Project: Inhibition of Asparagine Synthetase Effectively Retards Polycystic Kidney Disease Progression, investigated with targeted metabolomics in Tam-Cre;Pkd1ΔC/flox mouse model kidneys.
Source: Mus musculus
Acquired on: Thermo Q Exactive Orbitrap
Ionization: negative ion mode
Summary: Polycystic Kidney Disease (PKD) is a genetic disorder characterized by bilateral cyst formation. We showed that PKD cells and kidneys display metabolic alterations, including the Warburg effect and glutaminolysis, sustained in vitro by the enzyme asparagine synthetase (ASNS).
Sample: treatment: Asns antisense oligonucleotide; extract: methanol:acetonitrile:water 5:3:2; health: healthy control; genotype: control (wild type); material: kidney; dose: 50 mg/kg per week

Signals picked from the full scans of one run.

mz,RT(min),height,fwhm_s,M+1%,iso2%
405.005,0.72,1.1e5,5,-,-
221.984,0.72,1.0e5,2,-,-
72.112,0.72,9.5e4,4,-,-
496.097,0.72,7.0e4,2,-,-
647.973,0.72,6.3e4,2,-,-
970.993,0.72,5.7e4,2,-,-
718.955,0.72,1.9e5,5,-,-
747.989,0.72,1.5e5,5,-,-
800.958,0.72,9.3e4,5,-,-
442.956,0.72,7.6e4,4,-,-
703.985,0.72,7.5e4,1,-,-
201.071,0.72,6.4e4,2,-,-
117.929,0.72,6.1e4,1,-,-
97.041,0.73,3.1e5,15,-,-
346.019,0.73,9.1e4,6,-,-
160.062,0.73,6.6e4,2,-,-
65.015,0.73,5.3e4,2,-,-
173.104,0.74,1.4e5,8,-,-
428.022,0.74,1.1e5,3,-,-
606.962,0.74,9.6e4,4,-,-
668.940,0.74,9.4e4,3,-,-
66.010,0.74,7.4e4,4,-,-
526.000,0.74,6.1e4,2,-,-
374.969,0.74,4.7e5,5,-,-
426.961,0.74,3.1e5,4,-,-
501.981,0.74,2.6e5,5,-,-
472.946,0.74,2.4e5,5,-,-
390.982,0.74,2.0e5,5,-,-
652.966,0.74,1.4e5,3,-,-
592.983,0.74,1.0e5,4,-,-
443.996,0.74,9.8e4,6,-,-
578.910,0.74,8.0e4,4,-,-
585.942,0.74,5.8e4,2,-,-
435.951,0.74,5.6e4,4,-,-
582.999,0.74,5.5e4,4,-,-
772.946,0.74,5.3e4,3,-,-
141.020,0.75,5.0e5,2,-,-
307.985,0.75,1.5e5,5,-,-
570.962,0.75,1.5e5,4,-,-
744.912,0.75,6.2e4,4,-,-
115.076,0.75,1.2e5,44,-,-
667.945,0.75,6.2e4,4,-,-
488.920,0.75,6.1e4,5,-,-
624.913,0.75,6.0e4,3,-,-
248.997,0.75,3.5e5,5,-,-
554.949,0.75,3.2e5,5,-,-
674.929,0.75,2.4e5,5,-,-
636.952,0.75,2.2e5,5,-,-
390.943,0.75,2.1e5,4,-,-
570.923,0.75,1.0e5,4,-,-
682.916,0.75,9.9e4,4,-,-
689.948,0.75,9.4e4,3,-,-
562.936,0.75,8.4e4,4,-,-
846.963,0.75,6.9e4,2,-,-
516.951,0.76,5.3e5,4,-,-
404.998,0.76,4.5e5,5,-,-
322.955,0.76,4.2e5,4,-,-
748.945,0.76,2.7e5,5,-,-
419.977,0.76,2.4e5,5,-,-
338.969,0.76,1.8e5,4,-,-
830.947,0.76,1.8e5,4,-,-
569.968,0.76,1.5e5,5,-,-
822.961,0.76,1.5e5,5,-,-
838.934,0.76,1.4e5,4,-,-
622.973,0.76,1.3e5,4,-,-
255.107,0.76,1.1e5,4,-,-
733.974,0.76,1.1e5,5,-,-
652.926,0.76,1.0e5,4,-,-
600.912,0.76,9.6e4,4,-,-
734.970,0.76,9.6e4,4,-,-
305.035,0.76,9.4e4,2,-,-
532.925,0.76,8.8e4,4,-,-
460.964,0.76,8.5e4,2,-,-
952.885,0.76,8.0e4,3,-,-
73.887,0.76,6.6e4,4,-,-
509.968,0.76,6.3e4,2,-,-
141.013,0.76,5.1e5,3,-,-
346.974,0.76,3.8e5,5,-,-
157.994,0.76,3.0e5,5,-,-
606.999,0.76,1.4e5,2,-,-
554.988,0.76,1.2e5,5,-,-
912.951,0.76,1.1e5,4,-,-
728.937,0.76,1.1e5,2,-,-
870.882,0.76,9.8e4,3,-,-
816.929,0.76,6.9e4,4,-,-
608.940,0.76,6.5e4,2,-,-
638.948,0.76,6.1e4,2,-,-
712.905,0.76,6.1e4,3,-,-
780.893,0.76,6.1e4,2,-,-
796.954,0.76,5.8e4,2,-,-
797.934,0.76,5.5e4,2,-,-
672.971,0.77,4.5e5,5,-,-
658.955,0.77,2.7e5,5,-,-
754.974,0.77,2.5e5,5,28,-
786.921,0.77,2.3e5,2,24,-
510.980,0.77,2.1e5,5,-,-
852.950,0.77,1.5e5,4,-,-
920.938,0.77,1.4e5,2,-,-
854.909,0.77,1.2e5,2,-,-
926.966,0.77,1.1e5,5,-,-
794.909,0.77,1.1e5,2,-,-
630.960,0.77,9.0e4,3,-,-
660.913,0.77,8.3e4,4,-,-
771.927,0.77,7.0e4,2,-,-
788.880,0.77,7.0e4,2,-,-
928.924,0.77,6.7e4,3,-,-
539.978,0.77,6.4e4,2,-,-
590.968,0.77,6.1e5,4,15,-
143.021,0.77,5.8e5,6,-,-
322.000,0.77,5.6e5,5,-,-
486.007,0.77,5.4e5,5,-,-
141.014,0.77,4.7e5,4,-,-
524.996,0.77,4.6e5,4,-,-
688.945,0.77,4.4e5,4,-,-
508.964,0.77,4.0e5,4,-,-
762.960,0.77,4.0e5,5,29,20
666.942,0.77,3.6e5,4,-,-
428.977,0.77,3.5e5,5,-,-
576.952,0.77,3.2e5,4,-,-
487.001,0.77,3.1e5,5,-,-
770.947,0.77,3.1e5,4,27,-
420.972,0.77,3.1e5,5,-,-
410.987,0.77,3.1e5,6,-,-
502.975,0.77,2.8e5,4,-,-
540.970,0.77,2.7e5,4,-,-
844.963,0.77,2.7e5,3,31,-
569.003,0.77,2.3e5,5,-,-
696.931,0.77,2.1e5,3,23,-
756.932,0.77,2.1e5,5,-,-
494.949,0.77,2.0e5,4,-,-
614.928,0.77,1.7e5,3,-,-
740.958,0.77,1.7e5,5,-,-
778.934,0.77,1.7e5,4,-,-
113.993,0.77,1.6e5,4,-,-
764.919,0.77,1.5e5,4,-,-
868.924,0.77,1.5e5,3,-,-
556.944,0.77,1.5e5,3,-,-
518.949,0.77,1.3e5,4,-,-
860.937,0.77,1.3e5,4,-,-
846.921,0.77,1.2e5,4,-,-
308.980,0.77,1.2e5,5,-,-
586.937,0.77,1.1e5,3,-,-
141.024,0.77,9.7e4,6,-,-
831.951,0.77,9.1e4,1,-,-
436.946,0.77,8.5e4,4,-,-
936.912,0.77,8.0e4,4,-,-
580.905,0.77,7.6e4,2,-,-
141.027,0.77,7.5e4,5,-,-
584.960,0.77,7.2e4,3,-,-
264.016,0.77,6.7e4,3,-,-
714.921,0.77,5.7e4,2,-,-
458.967,0.78,5.1e5,4,12,-
606.942,0.78,4.9e5,4,-,-
322.995,0.78,4.5e5,5,-,-
141.021,0.78,4.3e5,2,-,-
113.022,0.78,4.0e5,4,-,-
224.978,0.78,3.7e5,5,-,-
434.948,0.78,3.4e5,4,-,-
704.919,0.78,3.3e5,2,-,-
584.939,0.78,3.2e5,4,-,-
292.966,0.78,3.1e5,5,-,-
166.994,0.78,2.9e5,6,-,-
622.915,0.78,2.8e5,4,-,-
502.936,0.78,2.5e5,5,-,-
592.926,0.78,2.4e5,4,-,-
444.951,0.78,2.1e5,4,-,-
690.903,0.78,1.8e5,2,-,-
474.941,0.78,1.8e5,2,-,-
526.954,0.78,1.5e5,5,-,-
772.906,0.78,1.5e5,3,-,-
884.898,0.78,1.4e5,3,-,-
141.022,0.78,1.4e5,2,-,-
406.956,0.78,1.3e5,4,-,-
802.895,0.78,1.2e5,4,-,-
720.892,0.78,1.1e5,2,-,-
638.889,0.78,1.0e5,4,-,-
662.908,0.78,1.0e5,3,-,-
646.934,0.78,9.5e4,4,-,-
548.957,0.78,9.4e4,5,-,-
706.877,0.78,8.2e4,2,-,-
378.962,0.78,8.0e4,4,-,-
564.931,0.78,7.6e4,3,-,-
958.915,0.78,7.4e4,3,-,-
324.953,0.78,7.2e4,4,-,-
480.933,0.78,6.0e4,2,-,-
261.985,0.78,5.4e4,7,-,-
158.989,0.78,5.7e5,5,-,-
278.986,0.78,5.4e5,4,-,-
376.963,0.78,4.7e5,4,-,-
524.938,0.78,3.1e5,4,18,-
362.948,0.78,2.0e5,2,-,-
420.932,0.78,2.0e5,1,-,-
352.945,0.78,1.9e5,1,-,-
264.971,0.78,1.6e5,4,-,-
608.900,0.78,1.4e5,4,-,-
254.968,0.78,1.3e5,2,-,-
144.973,0.78,1.3e5,6,-,-
460.925,0.78,1.3e5,2,-,-
147.959,0.78,1.3e5,9,-,-
517.954,0.78,9.8e4,4,-,-
542.928,0.78,8.4e4,3,-,-
504.934,0.78,7.2e4,3,-,-
466.954,0.78,6.7e4,2,-,-
632.919,0.78,5.9e4,2,-,-
84.991,0.79,2.9e5,6,-,-
360.932,0.79,2.9e5,1,-,-
442.935,0.79,2.5e5,2,-,-
344.958,0.79,2.5e5,2,-,-
196.983,0.79,2.3e5,2,-,-
294.960,0.79,2.3e5,2,-,-
222.135,0.79,1.8e5,6,-,-
540.912,0.79,1.8e5,3,-,-
510.923,0.79,1.7e5,4,-,-
392.937,0.79,1.6e5,1,-,-
412.946,0.79,1.5e5,4,-,-
328.984,0.79,1.4e5,5,-,-
526.896,0.79,1.1e5,4,-,-
376.906,0.79,9.7e4,1,-,-
624.874,0.79,9.1e4,1,-,-
208.119,0.79,8.7e4,1,-,-
158.970,0.79,8.5e4,2,-,-
280.945,0.79,8.3e4,2,-,-
332.958,0.79,7.8e4,5,-,-
482.927,0.79,7.8e4,1,-,-
444.894,0.79,7.4e4,1,-,-
85.041,0.79,5.7e4,3,-,-
262.955,0.79,4.6e5,2,5,-
246.981,0.79,2.6e5,4,-,-
128.960,0.79,2.2e5,2,-,-
114.980,0.79,2.1e5,3,-,-
278.929,0.79,1.7e5,2,-,-
428.920,0.79,1.1e5,2,-,-
458.909,0.79,9.6e4,1,-,-
302.948,0.79,9.4e4,2,-,-
378.922,0.79,8.5e4,2,-,-
100.965,0.79,8.4e4,3,-,-
78.959,0.79,6.9e4,12,-,-
182.968,0.79,6.4e4,4,-,-
384.951,0.79,6.3e4,2,-,-
362.890,0.79,6.3e4,1,-,-
128.996,0.79,6.2e4,1,-,-
496.907,0.79,6.0e4,4,-,-
398.930,0.79,6.0e4,2,-,-
616.887,0.79,5.4e4,1,-,-
550.915,0.79,5.4e4,2,-,-
248.939,0.79,2.6e5,2,-,-
330.943,0.79,1.8e5,2,-,-
232.966,0.79,1.6e5,2,-,-
173.009,0.79,1.4e5,1,-,-
346.916,0.79,1.4e5,2,-,-
264.913,0.79,1.1e5,2,-,-
316.979,0.79,1.0e5,4,-,-
400.925,0.79,7.4e4,2,-,-
314.969,0.79,7.1e4,4,-,-
304.906,0.79,5.7e4,2,-,-
288.932,0.80,8.3e4,2,-,-
318.922,0.80,8.1e4,2,-,-
220.887,0.80,7.7e4,3,-,-
236.919,0.80,7.6e4,2,-,-
234.924,0.80,7.2e4,2,-,-
286.916,0.80,6.2e4,3,-,-
71.014,0.80,5.7e4,70,-,-
160.936,0.80,2.1e5,1,-,-
220.945,0.80,1.9e5,2,-,-
204.971,0.80,1.2e5,3,-,-
206.929,0.80,1.1e5,2,-,-
159.939,0.80,6.9e4,1,-,-
124.007,0.80,6.4e4,5,-,-
222.903,0.80,5.6e4,2,-,-
94.981,0.81,1.6e5,16,-,-
190.955,0.81,7.4e4,2,-,-
204.913,0.81,7.3e4,3,-,-
178.934,0.81,6.2e4,3,-,-
176.984,0.81,6.0e4,3,-,-
100.986,0.81,8.5e4,4,-,-
140.012,0.81,7.4e4,14,-,-
194.906,0.83,3.3e5,2,-,-
75.009,0.83,2.8e5,4,-,-
74.025,0.84,2.6e5,1,-,-
121.030,0.84,8.2e4,3,-,-
126.965,0.84,5.3e5,2,-,-
78.919,0.84,4.2e5,16,-,-
74.025,0.85,2.6e5,1,-,-
195.906,0.85,5.9e4,52,-,-
194.906,0.86,4.2e5,2,-,-
134.895,0.86,2.4e5,3,-,-
137.036,0.86,6.3e4,2,-,-
151.026,0.86,3.5e5,2,8,-
89.024,0.86,2.7e5,4,-,-
111.020,0.86,1.0e5,3,-,-
75.009,0.87,3.6e5,2,3,-
180.067,0.87,2.9e5,1,11,-
135.031,0.87,2.5e5,2,6,-
243.062,0.88,5.6e5,1,8,-
212.090,0.88,6.2e4,2,-,-
279.039,0.88,6.2e4,1,-,-
126.965,0.88,5.2e5,3,-,-
66.010,0.88,7.2e4,75,-,-
74.025,0.88,2.5e5,2,-,-
194.906,0.89,3.6e5,2,-,-
97.041,0.89,1.9e5,1,-,-
109.041,0.89,1.4e5,4,-,-
92.025,0.89,8.1e4,3,-,-
75.009,0.90,2.9e5,3,-,-
174.955,0.91,1.2e5,9,-,-
147.959,0.91,1.0e5,7,-,-
174.992,0.91,6.7e4,27,-,-
193.963,0.91,5.6e4,48,-,-
194.906,0.92,3.8e5,2,-,-
134.895,0.92,2.6e5,7,-,-
89.024,0.92,2.4e5,4,-,-
121.030,0.93,9.3e4,4,-,-
75.009,0.94,3.1e5,2,4,-
97.041,0.94,1.8e5,3,-,-
109.041,0.94,1.3e5,3,-,-
74.025,0.95,2.8e5,5,-,-
112.986,0.95,1.0e5,2,-,-
194.906,0.96,3.6e5,2,-,-
89.024,0.96,2.2e5,5,-,-
99.007,0.97,1.2e5,2,-,-
112.986,0.97,1.1e5,2,-,-
115.040,0.97,9.2e4,16,-,-
136.892,0.97,7.9e4,43,-,-
194.906,0.99,3.3e5,4,-,-
121.030,0.99,1.1e5,4,-,-
267.074,1.01,4.0e5,2,11,-
106.041,1.01,1.0e5,9,-,-
126.965,1.01,5.2e5,4,-,-
75.009,1.01,3.4e5,4,-,-
134.895,1.01,1.6e5,2,-,-
85.004,1.01,1.1e5,12,-,-
112.986,1.01,1.0e5,2,-,-
121.030,1.02,1.1e5,5,-,-
282.084,1.02,7.1e4,2,-,-
127.001,1.02,2.9e5,3,-,-
109.041,1.02,1.5e5,4,-,-
99.006,1.02,9.9e4,15,-,-
74.025,1.03,2.8e5,4,-,-
72.009,1.03,1.8e5,6,-,-
134.047,1.03,5.5e4,13,-,-
194.906,1.03,3.0e5,2,-,-
177.968,1.03,1.9e5,14,-,-
74.025,1.05,2.9e5,1,-,-
75.009,1.05,2.8e5,1,-,-
97.041,1.05,2.0e5,6,-,-
109.041,1.05,1.4e5,1,-,-
125.036,1.05,5.4e4,9,-,-
107.025,1.05,5.3e4,26,-,-
127.001,1.07,2.7e5,2,-,-
147.959,1.07,1.0e5,5,-,-
383.114,1.07,6.7e4,3,18,-
236.971,1.07,4.1e5,62,-,-
75.009,1.08,3.3e5,2,-,-
194.906,1.08,3.1e5,4,-,-
65.015,1.08,9.9e4,54,-,-
98.025,1.08,3.3e5,22,-,-
109.041,1.08,1.6e5,3,6,-
106.041,1.08,1.5e5,5,-,-
99.020,1.08,1.3e5,11,-,-
95.025,1.08,1.0e5,25,-,-
92.025,1.08,1.0e5,12,-,-
136.052,1.08,6.0e4,48,-,-
126.965,1.09,5.4e5,5,-,-
97.041,1.09,2.2e5,3,-,-
127.001,1.10,2.8e5,5,-,-
235.979,1.10,6.3e4,61,-,-
132.923,1.10,5.3e4,13,-,-
164.072,1.10,1.1e5,4,-,-
85.004,1.11,1.3e5,3,-,-
174.955,1.11,1.2e5,5,-,-
177.968,1.11,2.1e5,19,-,-
121.030,1.11,9.4e4,5,-,-
238.969,1.11,6.5e4,61,-,-
74.025,1.11,2.9e5,1,-,-
106.041,1.12,1.1e5,3,-,-
75.009,1.12,2.9e5,2,-,-
134.895,1.12,2.8e5,9,-,-
99.020,1.12,1.3e5,2,-,-
194.906,1.13,3.0e5,1,-,-
74.025,1.13,3.1e5,4,-,-
112.986,1.14,9.9e4,1,-,-
178.051,1.14,9.9e4,6,-,-
89.024,1.14,1.8e5,4,-,-
126.965,1.15,5.4e5,4,-,-
75.009,1.15,2.9e5,1,-,-
85.004,1.15,1.3e5,2,-,-
164.072,1.16,1.5e5,4,-,-
87.045,1.16,7.7e4,18,-,-
109.041,1.16,1.4e5,2,-,-
94.981,1.18,1.2e5,11,-,-
85.004,1.19,1.5e5,3,-,-
98.025,1.19,3.2e5,3,-,-
68.014,1.19,3.2e5,30,5,-
109.041,1.19,1.4e5,3,-,-
106.041,1.19,1.2e5,8,11,-
75.009,1.20,3.7e5,3,-,-
74.025,1.20,3.4e5,4,-,-
97.041,1.20,2.1e5,3,-,-
121.030,1.20,8.8e4,3,-,-
89.024,1.21,1.6e5,1,-,-
